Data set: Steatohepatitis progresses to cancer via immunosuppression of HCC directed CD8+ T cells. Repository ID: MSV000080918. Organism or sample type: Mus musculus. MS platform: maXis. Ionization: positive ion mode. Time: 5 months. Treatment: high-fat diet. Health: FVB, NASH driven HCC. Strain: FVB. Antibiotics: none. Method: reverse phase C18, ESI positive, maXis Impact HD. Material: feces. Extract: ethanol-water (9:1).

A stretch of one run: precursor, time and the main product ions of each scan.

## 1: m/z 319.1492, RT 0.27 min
<mz>319.1501 230.1187 229.1184 228.1105 214.0948 203.0518 201.1187 200.1150 179.0811 169.9875 139.0860 137.0709 98.9198 96.9219</mz>
<intensity>100 5 21 5 3 3 2 7 5 2 3 5 2 2</intensity>

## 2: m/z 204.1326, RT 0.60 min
<mz>204.1325 177.0083 168.0696 162.9730 159.1149 158.1279 151.0653 144.0621 140.0713 138.0590 130.0636 124.0399 114.0566 96.0453</mz>
<intensity>100 9 12 8 6 7 6 10 6 14 7 5 12 6</intensity>

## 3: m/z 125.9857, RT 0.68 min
<mz>125.9854 120.9808 84.9595 84.0844 84.0471</mz>
<intensity>11 5 100 8 8</intensity>

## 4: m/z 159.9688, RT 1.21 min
<mz>159.9696 143.1265 142.9638 141.9593 132.0787 132.0008 116.9832 115.9799 113.9665 113.0585 110.0616 100.9765 98.0182 97.9666</mz>
<intensity>65 10 10 100 23 11 16 23 12 5 10 13 10 25</intensity>

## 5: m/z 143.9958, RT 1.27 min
<mz>143.9960 141.9554 140.0498 132.9742 131.0823 131.0276 116.9861 114.9662 98.9758 98.0616 84.9604</mz>
<intensity>7 10 9 11 5 19 22 16 29 16 100</intensity>

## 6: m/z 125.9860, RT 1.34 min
<mz>102.9695 96.9940 84.9603</mz>
<intensity>5 6 100</intensity>

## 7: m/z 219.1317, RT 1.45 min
<mz>219.1291 201.1245 200.7775 196.0456 193.0421 188.0861 173.0926 166.1257 156.0819 149.0179 144.0940 136.0745 132.1008 124.0750</mz>
<intensity>100 26 18 18 19 30 17 18 25 18 17 20 85 25</intensity>

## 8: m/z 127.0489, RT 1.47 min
<mz>127.0513 84.9602</mz>
<intensity>100 22</intensity>

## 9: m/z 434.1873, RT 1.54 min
<mz>392.1815 374.1587 368.0486 323.1588 272.1408 272.1072 250.0746 247.1262 201.0682 200.1307 170.0992 169.0949 159.0566 127.0859</mz>
<intensity>51 47 32 90 40 34 31 36 62 31 30 100 54 31</intensity>

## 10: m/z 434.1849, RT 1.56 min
<mz>432.1933 416.1843 392.1733 388.1258 323.1582 289.1649 281.1306 272.1086 265.0799 201.0658 189.1252 169.0957 129.1027 127.0859</mz>
<intensity>39 59 62 44 46 41 38 54 37 54 100 89 36 54</intensity>

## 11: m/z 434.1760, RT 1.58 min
<mz>432.2165 298.1169 273.1012 272.1368 272.1054 255.0696 224.0922 201.0638 190.1282 189.1202 159.0614 157.0490 145.0467 127.0529</mz>
<intensity>69 64 64 75 87 56 64 73 100 80 58 56 58 59</intensity>

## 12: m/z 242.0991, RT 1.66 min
<mz>242.1018 227.1096 210.1218 208.0592 197.1062 195.0862 169.0973 160.0629 158.9789 129.0631 126.0509 116.0678 86.0965 84.0802</mz>
<intensity>100 9 7 7 8 8 7 8 8 9 10 7 18 11</intensity>

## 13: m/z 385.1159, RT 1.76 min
<mz>385.1112 383.2126 383.1526 367.1091 274.1359 256.0610 229.1604 201.1234 191.0669 190.0609 147.0569 120.0451 112.0505 110.0726</mz>
<intensity>27 16 14 22 7 12 7 10 20 100 21 9 62 7</intensity>

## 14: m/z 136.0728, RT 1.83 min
<mz>136.0712 124.5515 124.0419 113.0217 112.5135</mz>
<intensity>100 4 3 6 4</intensity>

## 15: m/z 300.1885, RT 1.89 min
<mz>300.1861 298.1576 289.0876 280.1269 229.1525 209.0607 169.0963 163.0398 145.0310 129.1015 116.0639 115.0406 97.0282 75.0251</mz>
<intensity>100 13 14 13 47 13 30 66 24 13 14 18 14 13</intensity>

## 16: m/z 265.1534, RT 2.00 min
<mz>265.1567 241.0338 178.0531 177.0568 162.0568 156.0778 146.0608 145.0295 136.0766 121.0858 120.0797 111.1097 86.0969 77.0963</mz>
<intensity>55 12 17 64 13 13 15 19 11 15 100 12 13 11</intensity>

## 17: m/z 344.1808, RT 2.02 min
<mz>342.1994 327.1761 326.1708 280.1608 231.0735 229.1494 225.1217 215.1394 203.0812 183.1446 183.1129 118.0852 116.0715 86.0967</mz>
<intensity>53 67 65 90 53 60 91 63 81 50 63 60 72 100</intensity>

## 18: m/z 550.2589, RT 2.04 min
<mz>550.2603 548.2784 548.2526 547.2531 417.1831 407.2069 389.1915 322.1119 305.1002 304.1022 235.0818 229.1532 213.1247 190.0599</mz>
<intensity>100 7 7 9 11 13 13 37 9 23 26 8 7 8</intensity>

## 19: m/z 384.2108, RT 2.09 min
<mz>384.2117 382.2060 338.2030 276.1662 223.1532 182.0763 175.1081 173.1267 165.0806 156.0745 127.0871 116.0671 110.0707 86.0972</mz>
<intensity>100 30 32 17 19 25 21 18 16 17 19 25 30 17</intensity>

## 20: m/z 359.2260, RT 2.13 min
<mz>357.1793 342.2010 245.1252 242.1497 229.1185 228.1327 217.1600 201.1231 200.1361 183.1116 181.1003 173.1297 116.0705 86.0969</mz>
<intensity>50 100 50 69 81 54 49 57 70 65 58 60 63 73</intensity>

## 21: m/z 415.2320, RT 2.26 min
<mz>412.6666 393.0873 302.1499 286.1369 270.1401 245.1252 205.0929 173.0911 136.0760 120.0810 116.0704 101.0723 86.0979 84.0461</mz>
<intensity>50 60 52 51 61 48 57 65 62 68 59 46 100 52</intensity>

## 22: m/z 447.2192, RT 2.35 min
<mz>447.2188 409.1576 343.7175 332.1628 301.0772 229.0966 214.1150 186.1205 159.0873 136.0743 129.1027 120.0781 116.0688 86.0982</mz>
<intensity>100 14 13 15 14 14 16 18 14 20 12 16 26 32</intensity>

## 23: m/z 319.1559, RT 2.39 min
<mz>319.1591 317.1724 317.1425 317.0568 300.0978 239.1204 237.1268 202.1226 171.1113 159.0274 157.0917 129.0995 120.0769 116.0670</mz>
<intensity>97 66 66 49 48 50 53 46 48 57 73 63 100 56</intensity>

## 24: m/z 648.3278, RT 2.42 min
<mz>648.3207 646.3406 511.2145 317.1377 309.1498 299.1267 287.1977 279.1334 240.0844 232.1326 231.1347 213.1208 174.0740 156.0616</mz>
<intensity>18 11 8 8 8 12 7 13 7 9 100 10 8 10</intensity>

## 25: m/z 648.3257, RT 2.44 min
<mz>646.3165 646.2668 530.2861 389.0914 373.1229 302.1674 299.1237 283.1621 232.1387 231.1308 213.1262 187.1426 181.0478 173.1274</mz>
<intensity>34 14 13 17 13 19 41 16 22 100 23 19 16 16</intensity>

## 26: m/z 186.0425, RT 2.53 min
<mz>186.0436 181.9720 175.0030 165.2148 163.0285 162.0299 149.0591 140.1042 127.0940 121.0644 114.9702 107.0474 102.8537 84.0807</mz>
<intensity>67 11 11 17 13 12 73 13 7 100 13 13 12 13</intensity>

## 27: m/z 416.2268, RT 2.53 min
<mz>393.1024 302.1408 301.1246 294.1275 274.1063 247.1104 241.0369 229.1568 215.1456 213.0885 202.1035 172.0663 145.0507 116.0699</mz>
<intensity>46 60 54 55 50 49 100 47 64 49 55 48 52 63</intensity>

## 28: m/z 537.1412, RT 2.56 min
<mz>535.2758 534.2535 390.0932 389.0901 386.0669 372.0816 371.0782 259.0445 241.0362 223.0264 215.1355 205.0145 187.0070 116.0709</mz>
<intensity>11 8 16 69 7 13 70 21 100 50 9 36 10 8</intensity>

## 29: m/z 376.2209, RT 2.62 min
<mz>374.2177 374.1660 279.1285 263.1384 262.1459 261.1490 244.1324 243.1302 215.1405 205.0956 129.1002 120.0795 86.0967 84.0828</mz>
<intensity>73 45 45 46 44 48 88 94 44 47 50 100 46 42</intensity>

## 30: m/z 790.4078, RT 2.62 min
<mz>790.4028 787.4462 787.3776 420.1347 299.1178 277.1120 265.1294 231.1312 222.1191 213.1205 204.0907 175.0748 156.0630 129.1431</mz>
<intensity>20 10 12 12 11 10 14 100 10 10 10 13 14 10</intensity>

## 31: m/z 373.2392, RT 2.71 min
<mz>371.2175 357.1030 261.1497 259.1321 243.1321 242.1523 213.1190 202.1201 143.1139 136.0751 120.0816 116.0687 95.0499 86.0957</mz>
<intensity>59 46 49 49 77 52 50 51 69 64 59 100 44 99</intensity>

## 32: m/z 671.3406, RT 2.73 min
<mz>671.3380 669.3372 506.2623 405.2154 395.1939 377.1851 292.1244 277.1562 249.1577 230.1121 166.0852 136.0753 120.0789 86.0978</mz>
<intensity>100 19 20 29 17 25 19 20 33 14 14 45 16 15</intensity>

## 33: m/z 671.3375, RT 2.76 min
<mz>671.3367 653.3299 506.2609 405.2095 393.1765 377.1799 277.1562 267.1349 249.1592 230.1085 181.0966 166.0859 136.0762 86.0982</mz>
<intensity>100 9 14 13 11 18 10 10 26 9 15 21 42 7</intensity>

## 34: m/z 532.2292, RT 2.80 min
<mz>532.2232 512.2456 510.2410 324.1887 323.0969 278.0934 248.1836 239.0986 217.1182 195.0841 182.0832 136.0754 130.0656 128.0644</mz>
<intensity>50 23 21 21 37 27 18 100 20 25 49 60 17 18</intensity>

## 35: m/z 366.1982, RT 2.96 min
<mz>348.1696 347.2263 347.1737 346.1649 342.1426 253.1595 252.1426 224.1960 221.1537 201.1206 173.1263 166.0843 140.0724 86.0969</mz>
<intensity>18 19 22 35 17 17 18 19 32 100 23 26 34 26</intensity>

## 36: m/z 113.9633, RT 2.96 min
<mz>113.9622 108.9576 96.0826 92.9434 90.9460</mz>
<intensity>100 18 11 13 17</intensity>

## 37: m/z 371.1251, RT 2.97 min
<mz>360.1945 292.1742 291.1649 273.1688 255.1697 245.0438 228.0287 167.0882 166.0842 157.0960 149.0737 148.0757 120.0816 86.0984</mz>
<intensity>5 6 42 5 5 5 11 10 100 6 6 10 6 8</intensity>

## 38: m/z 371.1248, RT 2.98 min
<mz>371.1219 369.2100 369.1866 332.1438 310.1345 292.1750 291.1684 273.1604 257.0824 229.1158 167.0902 166.0848 148.0759 136.0763</mz>
<intensity>9 7 6 5 5 12 59 13 6 5 9 100 20 5</intensity>

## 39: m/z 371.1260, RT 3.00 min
<mz>369.1089 293.1824 292.1714 291.1708 273.1613 266.0335 255.1656 227.1740 208.0590 166.0856 149.0778 148.0740 124.0731 86.0967</mz>
<intensity>7 7 9 37 14 6 7 9 7 100 7 12 8 8</intensity>

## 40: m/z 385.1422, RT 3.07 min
<mz>304.1729 303.1703 181.1057 180.1003 124.0746 116.0698</mz>
<intensity>14 100 7 78 9 5</intensity>

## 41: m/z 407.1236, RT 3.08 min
<mz>405.2061 405.1599 388.1897 326.1552 325.1499 277.1454 274.1209 261.1030 243.1222 203.0871 202.0831 159.0913 146.0564 86.0990</mz>
<intensity>9 7 7 12 100 6 9 7 7 6 36 8 14 12</intensity>

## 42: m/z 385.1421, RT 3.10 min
<mz>383.2275 304.1707 303.1669 273.1217 245.1271 180.1007 165.0892 138.0913 129.1000 124.0759 116.0703</mz>
<intensity>5 23 100 9 6 91 5 6 5 5 24</intensity>

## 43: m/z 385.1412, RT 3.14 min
<mz>304.1701 303.1686 273.1220 181.1049 180.1002 124.0755 116.0696</mz>
<intensity>19 100 5 7 97 12 7</intensity>

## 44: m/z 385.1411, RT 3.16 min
<mz>304.1711 303.1690 245.1269 181.1034 180.1008 162.0900 124.0756 120.0813 116.0703</mz>
<intensity>15 100 4 7 96 4 9 6 4</intensity>

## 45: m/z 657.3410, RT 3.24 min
<mz>657.3445 654.8301 654.2114 534.3069 470.1213 452.2590 365.1925 336.1509 289.1545 229.1513 219.0791 199.1800 181.1041 180.1032</mz>
<intensity>100 26 15 20 16 16 17 17 19 24 16 15 19 24</intensity>

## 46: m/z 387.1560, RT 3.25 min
<mz>385.1321 306.1871 305.1864 304.1671 303.1659 181.1035 180.1005</mz>
<intensity>11 5 15 5 15 9 100</intensity>

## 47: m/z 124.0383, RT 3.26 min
<mz>124.0396 103.0209</mz>
<intensity>100 4</intensity>

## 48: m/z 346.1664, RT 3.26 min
<mz>346.1660 344.1784 330.7153 329.2459 328.1566 327.2340 313.1751 291.1932 240.1273 227.1742 207.1439 193.1208 139.1097 117.0771</mz>
<intensity>100 16 18 16 26 18 25 28 16 18 17 35 15 15</intensity>

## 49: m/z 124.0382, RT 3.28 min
<mz>124.0389 106.0290</mz>
<intensity>100 7</intensity>

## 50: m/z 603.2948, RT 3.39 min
<mz>603.2915 601.2780 595.3094 453.3278 419.1006 373.1875 302.1528 260.0515 259.1343 245.1260 217.1370 213.0810 172.1122 86.0974</mz>
<intensity>100 20 21 22 20 35 37 20 20 31 58 22 38 24</intensity>

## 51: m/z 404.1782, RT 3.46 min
<mz>404.1768 402.1960 394.6992 387.1439 370.2601 289.2297 289.1168 230.1143 229.1509 225.0832 222.1036 174.0594 152.1377 138.0509</mz>
<intensity>89 33 23 22 21 20 26 37 100 30 24 26 21 23</intensity>

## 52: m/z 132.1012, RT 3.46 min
<mz>132.1029 122.0188 114.9705 87.0996 86.0980 86.0619</mz>
<intensity>100 6 7 8 90 5</intensity>

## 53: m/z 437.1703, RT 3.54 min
<mz>437.1678 435.2045 421.1413 420.1489 380.1128 379.1017 378.0982 349.0640 348.0802 321.0761 318.0581 307.0710 293.0742 263.1490</mz>
<intensity>100 14 7 26 7 15 90 7 6 6 11 7 6 8</intensity>

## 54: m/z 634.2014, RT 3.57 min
<mz>554.2462 538.2316 537.2348 536.2346 534.2141 518.2263 500.2128</mz>
<intensity>8 6 26 100 5 8 10</intensity>

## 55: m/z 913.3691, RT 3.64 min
<mz>864.8892 533.3264 520.2705 501.2191 500.2130 499.2921 498.2874 480.2725 463.2690 462.2649 337.2511 319.1603 301.1573 166.0865</mz>
<intensity>14 14 20 30 46 21 58 39 28 100 24 28 17 15</intensity>

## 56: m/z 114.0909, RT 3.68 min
<mz>114.0912 90.9456</mz>
<intensity>100 5</intensity>

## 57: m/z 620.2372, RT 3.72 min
<mz>618.2367 539.2821 538.2797 522.2747 521.2720 520.2695 503.2617 502.2590 485.2426 484.2501 396.2548 395.2557 359.2345 148.0032</mz>
<intensity>11 6 22 9 24 100 8 30 5 25 5 19 7 25</intensity>

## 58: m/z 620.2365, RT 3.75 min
<mz>618.2406 539.2849 538.2812 522.2693 521.2728 520.2679 503.2619 502.2579 485.2469 484.2501 395.2546 377.2441 217.1330 148.0031</mz>
<intensity>14 9 23 12 37 100 12 36 18 32 27 7 13 45</intensity>

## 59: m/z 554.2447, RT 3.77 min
<mz>554.2443 552.2826 537.2409 536.2389 536.2006 519.2261 518.2271 501.2226 500.2171 498.2871 480.2829 462.2668 131.0908 126.0189</mz>
<intensity>100 5 8 13 5 5 9 10 7 8 8 19 6 5</intensity>

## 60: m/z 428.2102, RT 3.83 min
<mz>426.2871 426.2549 426.2346 390.2793 299.9855 293.1884 281.1169 250.1803 204.0652 161.1229 151.0794 146.0257 136.0761 130.0578</mz>
<intensity>11 11 8 7 6 9 9 6 6 6 6 100 6 6</intensity>

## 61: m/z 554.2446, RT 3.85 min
<mz>554.2446 551.2727 537.2421 536.2370 519.2254 518.2216 500.2151 498.2786 480.2776 462.2623 319.2360 229.1491 180.1026 119.0849</mz>
<intensity>100 5 15 18 7 7 6 7 23 23 6 7 5 5</intensity>

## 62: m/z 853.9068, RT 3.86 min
<mz>809.0144 808.0024 807.9106 499.2940 498.2875 481.2777 480.2747 464.2740 463.2709 462.2664 338.2528 337.2481 208.0640 126.0210</mz>
<intensity>11 32 9 9 43 23 41 8 28 100 11 42 22 12</intensity>

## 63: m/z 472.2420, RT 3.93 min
<mz>472.2433 469.3114 469.2603 451.1615 347.1577 303.1680 295.2259 181.1061 180.1003 168.0658 138.0916</mz>
<intensity>54 7 4 6 36 13 5 13 100 7 8</intensity>

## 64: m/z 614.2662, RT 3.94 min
<mz>570.2333 554.2397 538.2739 536.2321 534.3121 520.2681 516.2964 498.2864 484.2444 480.2797 463.2697 462.2691 337.2464 329.0636</mz>
<intensity>18 15 26 14 15 89 20 60 32 39 37 100 15 16</intensity>

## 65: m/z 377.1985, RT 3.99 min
<mz>360.1876 296.2347 277.2131 246.1366 245.1406 206.1130 193.1570 164.1219 163.1152 161.1303 157.0806 151.1170 125.0935 95.0871</mz>
<intensity>24 22 100 19 58 48 18 20 19 36 18 21 27 17</intensity>

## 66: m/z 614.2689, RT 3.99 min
<mz>593.3299 565.2997 564.7754 536.2341 533.3256 520.2718 498.2867 484.2466 480.2772 462.2661 365.1444 337.2533 329.0604 148.0053</mz>
<intensity>26 27 28 35 39 100 75 32 43 73 29 33 20 22</intensity>

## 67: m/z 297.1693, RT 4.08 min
<mz>297.1702 286.0749 285.1620 283.1423 277.2097 268.0746 266.1198 244.0547 189.1088 177.1283 126.0915 125.0913 124.0731 83.0873</mz>
<intensity>100 27 19 28 18 23 23 18 21 17 52 25 61 22</intensity>

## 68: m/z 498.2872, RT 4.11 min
<mz>498.2918 496.2727 495.2597 480.2758 479.2498 478.2579 463.2620 462.2691 337.2534 213.1238 208.0649 149.0565 126.0225 123.0440</mz>
<intensity>68 77 26 94 25 45 37 100 35 23 25 46 38 73</intensity>

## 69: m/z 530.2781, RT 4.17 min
<mz>528.3477 528.2686 527.1159 514.2668 513.2637 512.2662 388.2532 387.2518 385.2008 331.0806 215.1803 208.0665 145.1014 126.0226</mz>
<intensity>7 9 7 13 15 100 19 51 7 9 5 9 9 9</intensity>

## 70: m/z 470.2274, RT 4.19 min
<mz>470.2256 468.3112 468.2010 467.2750 453.2498 452.2811 451.1645 429.2560 346.1452 345.1411 317.1434 284.1278 213.1386 138.0912</mz>
<intensity>59 15 17 5 5 6 5 8 30 100 6 6 6 7</intensity>

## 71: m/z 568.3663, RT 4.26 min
<mz>568.3681 565.3673 565.3070 552.3605 551.3640 550.3574 533.3478 532.3566 532.3246 516.3145 429.3401 429.2688 341.1133 229.1560</mz>
<intensity>80 31 27 24 50 100 24 43 23 26 33 24 25 23</intensity>

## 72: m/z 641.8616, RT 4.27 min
<mz>641.8621 639.3768 638.3682 577.3156 576.8149 576.3174 542.2527 527.2828 526.7812 497.2673 462.7435 231.1694 159.0914 130.0652</mz>
<intensity>30 28 40 27 64 100 36 23 32 30 23 29 44 23</intensity>

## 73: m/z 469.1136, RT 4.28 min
<mz>469.1088 467.2844 466.2906 431.3092 381.0888 346.1429 345.1426 305.0553 304.0538 303.0481 284.1305 227.1154 159.1150 123.0441</mz>
<intensity>65 13 5 6 4 12 90 4 22 100 5 5 4 7</intensity>

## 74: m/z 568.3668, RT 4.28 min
<mz>568.3719 566.3649 566.3241 566.2115 565.3715 550.3555 536.1353 532.3542 532.3144 470.2877 322.1702 247.1719 185.1304 159.1139</mz>
<intensity>100 26 37 44 73 84 22 37 31 25 26 24 26 24</intensity>

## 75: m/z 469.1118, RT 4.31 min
<mz>469.1130 467.2748 431.3013 430.2950 430.2643 412.2845 388.2077 346.1476 345.1433 304.0519 303.0491 166.0899 139.0486 123.0442</mz>
<intensity>60 15 11 10 6 5 4 7 30 15 100 6 7 9</intensity>

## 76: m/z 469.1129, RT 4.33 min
<mz>469.1123 467.2724 467.2244 467.0935 431.3184 412.2863 345.1434 304.0515 303.0475 180.0791 179.0869 176.1162 139.0454 131.0862</mz>
<intensity>81 26 8 12 8 9 54 13 100 9 10 13 13 9</intensity>

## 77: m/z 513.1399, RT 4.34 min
<mz>513.1388 510.3125 478.2633 332.0815 331.0809 316.0493 315.0467 270.0532</mz>
<intensity>54 4 7 18 100 7 29 13</intensity>

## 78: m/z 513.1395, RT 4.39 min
<mz>513.1345 511.2849 445.2119 355.2464 353.2451 332.0816 331.0802 316.0561 315.0483 287.0511 270.0492 213.1202</mz>
<intensity>48 4 4 5 6 18 100 4 28 8 9 7</intensity>

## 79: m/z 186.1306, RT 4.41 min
<mz>181.1254 177.1257 177.0218 174.2108 164.1098 163.1148 140.1036 107.0485 77.0063</mz>
<intensity>15 13 11 22 5 100 9 12 15</intensity>

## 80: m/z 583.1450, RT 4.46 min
<mz>583.1452 581.3665 580.3024 580.2628 527.2031 491.1063 449.0749 448.0767 435.0991 316.0943 315.0833 315.0487 313.0804 214.1250</mz>
<intensity>100 16 10 10 9 9 12 63 8 10 9 12 8 8</intensity>

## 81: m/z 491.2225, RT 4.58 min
<mz>491.2226 476.2867 448.2869 447.2641 402.1738 373.2817 372.2545 371.2555 356.2585 355.2621 189.1578 133.0634 119.0905 88.0406</mz>
<intensity>100 8 9 9 10 11 13 13 15 21 9 9 9 18</intensity>

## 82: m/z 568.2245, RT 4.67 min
<mz>547.2216 546.2130 545.2077 528.1982 527.1976 509.1817 465.2577 447.2430 429.2308 412.2209 411.2193 394.2094 393.2066 355.2622</mz>
<intensity>5 18 100 10 49 9 4 15 33 12 34 6 15 5</intensity>

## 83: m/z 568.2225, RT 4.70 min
<mz>547.2061 546.2100 545.2098 528.2019 527.1951 509.1856 491.1696 465.2516 447.2384 430.2309 429.2299 412.2244 411.2195 393.2079</mz>
<intensity>9 22 100 12 51 10 6 8 19 6 26 12 52 22</intensity>

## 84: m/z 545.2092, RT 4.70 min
<mz>545.2127 527.2083 491.1804 447.2439 430.2965 429.2995 429.2359 411.2190 355.2613 310.0716 300.1753 299.1762 227.1721 180.1010</mz>
<intensity>51 36 20 30 28 100 22 43 30 18 20 30 33 25</intensity>

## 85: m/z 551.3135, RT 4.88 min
<mz>551.3148 549.3743 549.3030 549.2255 548.3379 518.3021 457.3310 435.3416 427.3035 426.2942 417.3283 399.3254 180.0951 145.1012</mz>
<intensity>100 5 6 3 2 3 29 4 4 10 4 3 3 3</intensity>

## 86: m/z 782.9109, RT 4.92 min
<mz>782.9144 769.2607 676.3575 479.1331 377.2267 355.2599 341.0637 334.1766 295.2300 271.2007 263.1365 215.1391 199.1371 137.0593</mz>
<intensity>18 16 16 16 26 19 30 41 22 17 100 47 16 29</intensity>

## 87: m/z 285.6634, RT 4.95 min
<mz>273.1519 272.1547 263.1497 262.8677 260.1449 254.1444 252.1471 251.1393 242.1323 233.1280 224.1225 215.1174 206.1119 159.1141</mz>
<intensity>15 100 42 15 72 23 18 71 92 66 93 71 54 31</intensity>

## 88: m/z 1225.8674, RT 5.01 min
<mz>819.5945 818.5847 817.5812 391.2828 374.2752 373.2723 356.2673 355.2610 337.2509</mz>
<intensity>5 18 47 21 29 95 21 100 7</intensity>

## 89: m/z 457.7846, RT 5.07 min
<mz>456.2387 435.2550 433.6559 418.2646 405.2257 373.2741 362.2321 273.1841 251.8792 222.1088 221.1683 188.1038 162.1099 81.0707</mz>
<intensity>59 16 16 21 18 22 100 16 18 20 16 22 18 18</intensity>

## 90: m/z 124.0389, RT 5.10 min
<mz>124.0389 80.0485</mz>
<intensity>100 7</intensity>

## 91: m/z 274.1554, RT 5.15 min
<mz>272.1546 263.1471 260.1375 244.1329 234.8566 233.1243 232.1152 224.1229 215.1166 206.1142 157.1180 155.0830 106.0251 95.0850</mz>
<intensity>59 93 21 26 17 42 36 100 40 24 19 18 18 28</intensity>
